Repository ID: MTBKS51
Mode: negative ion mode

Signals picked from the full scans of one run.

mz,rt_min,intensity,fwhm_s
607.156,5.82,4.1e0,6
100.929,5.83,8.0e0,5
144.925,5.83,4.1e0,3
146.935,5.84,1.1e1,6
555.104,5.84,7.8e0,5
520.048,5.84,9.1e0,4
708.150,5.84,4.1e0,4
523.345,5.85,2.2e1,9
178.979,5.85,1.1e1,4
114.934,5.85,8.1e0,3
118.995,5.85,6.1e0,9
523.355,5.86,1.8e1,4
427.162,5.87,2.8e1,4
218.870,5.87,5.1e0,4
132.865,5.87,3.0e0,3
162.986,5.88,1.3e1,9
103.919,5.88,9.1e0,9
117.927,5.89,1.3e1,6
112.983,5.89,6.1e0,6
144.925,5.89,8.1e0,5
649.253,5.89,5.1e0,5
101.026,5.89,3.0e0,4
125.873,5.90,1.3e1,6
567.336,5.90,7.1e0,4
621.339,5.90,7.1e0,6
127.872,5.91,8.1e0,5
100.933,5.92,1.4e1,4
162.894,5.92,5.1e0,4
677.150,5.94,2.3e1,3
117.931,5.94,1.1e1,6
521.331,5.94,2.9e1,15
593.180,5.96,1.3e1,8
134.989,5.96,1.2e1,3
788.234,5.96,3.0e0,5
959.256,5.97,1.0e1,3
836.330,5.98,1.6e1,7
336.045,5.99,2.3e1,3
558.066,5.99,2.1e1,3
720.963,5.99,1.7e1,4
1112.326,5.99,7.1e0,3
